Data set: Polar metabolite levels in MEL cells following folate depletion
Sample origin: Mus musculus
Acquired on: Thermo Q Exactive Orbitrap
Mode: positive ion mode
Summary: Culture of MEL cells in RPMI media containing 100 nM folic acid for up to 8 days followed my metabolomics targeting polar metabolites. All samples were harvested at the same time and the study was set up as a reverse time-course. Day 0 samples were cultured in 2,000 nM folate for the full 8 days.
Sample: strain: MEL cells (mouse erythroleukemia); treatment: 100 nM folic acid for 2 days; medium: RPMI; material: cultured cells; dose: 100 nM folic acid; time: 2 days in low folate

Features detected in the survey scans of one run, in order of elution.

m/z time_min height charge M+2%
217.154 7.86 1.9e5 - -
404.129 7.86 1.7e5 - -
126.055 7.86 1.3e5 - -
435.208 7.86 1.1e5 1 -
415.219 7.86 8.7e4 - -
257.152 7.86 8.6e4 - -
162.119 7.86 8.6e4 - -
227.102 7.86 8.3e4 - -
259.238 7.86 8.3e4 - -
148.025 7.86 8.2e4 - -
268.159 7.86 8.0e4 - -
242.077 7.86 7.8e4 - -
747.608 7.86 7.4e4 - -
244.058 7.86 7.0e4 - -
369.213 7.88 2.1e5 - -
247.057 7.90 8.5e4 - -
405.570 7.94 3.0e5 - -
253.129 7.94 1.2e5 - -
371.113 7.97 1.9e5 1 -
832.113 7.97 1.5e5 - -
223.101 7.97 9.4e4 - -
416.554 7.97 7.7e4 - -
359.203 7.97 7.7e4 - -
366.132 8.01 6.7e5 1 2
177.087 8.01 9.9e4 - -
192.080 8.01 9.5e4 - -
257.026 8.01 9.2e4 - -
236.014 8.01 7.3e4 - -
380.148 8.03 6.8e4 - -
266.069 8.05 8.0e5 1 5
246.097 8.05 4.9e5 - -
362.085 8.05 2.8e5 1 -
205.090 8.05 1.7e5 - -
274.187 8.05 1.7e5 - -
199.623 8.05 9.3e4 - -
316.113 8.05 7.1e4 - -
383.103 8.07 8.7e4 - -
170.129 8.09 8.1e5 - -
234.097 8.09 2.6e5 - -
401.114 8.09 2.4e5 1 -
218.113 8.09 2.1e5 - -
89.034 8.09 1.7e5 - -
284.135 8.09 1.4e5 - -
198.089 8.13 6.6e5 - -
147.022 8.13 3.4e5 - -
190.064 8.13 3.1e5 - -
358.979 8.15 1.7e5 1 58
139.018 8.17 1.8e5 - -
249.108 8.17 8.8e4 - -
950.708 8.21 2.0e5 - -
155.045 8.21 9.6e4 - -
256.175 8.21 7.9e4 - -
287.134 8.21 7.7e4 - -
355.233 8.22 1.1e5 - -
252.053 8.22 7.7e4 - -
318.129 8.22 7.0e4 - -
172.067 8.24 5.3e5 - -
243.108 8.24 1.7e5 - -
188.035 8.24 1.6e5 - -
149.026 8.24 9.4e4 - -
317.145 8.24 7.1e4 - -
218.987 8.28 7.5e4 - -
230.027 8.32 3.4e5 - -
236.149 8.32 2.9e5 2 -
950.821 8.32 2.0e5 - -
436.341 8.32 2.0e5 - -
224.113 8.32 1.5e5 - -
245.042 8.32 1.3e5 - -
248.124 8.32 1.1e5 - -
143.039 8.32 9.4e4 - -
236.113 8.32 8.8e4 - -
86.060 8.32 8.5e4 - -
174.076 8.32 8.4e4 - -
300.645 8.34 7.8e4 - -
356.243 8.34 7.5e4 - -
295.023 8.34 6.9e4 - -
203.102 8.36 8.5e5 1 -
380.112 8.36 6.2e5 1 -
402.093 8.36 5.1e5 1 -
288.118 8.36 5.0e5 1 28
273.253 8.36 3.5e5 - -
261.108 8.36 3.3e5 - -
406.131 8.36 3.0e5 1 -
243.097 8.36 2.7e5 - -
339.264 8.36 2.6e5 1 -
425.169 8.36 2.6e5 1 -
950.931 8.36 2.5e5 - -
951.043 8.36 2.3e5 - -
291.021 8.36 2.2e5 - -
256.979 8.36 2.2e5 - -
247.129 8.36 1.9e5 - -
123.055 8.36 1.9e5 - -
167.154 8.36 1.8e5 - -
123.040 8.36 1.7e5 - -
372.238 8.36 1.5e5 - -
951.156 8.36 1.3e5 - -
429.208 8.36 1.2e5 1 -
235.092 8.36 1.2e5 - -
252.118 8.36 1.2e5 - -
246.001 8.36 1.0e5 - -
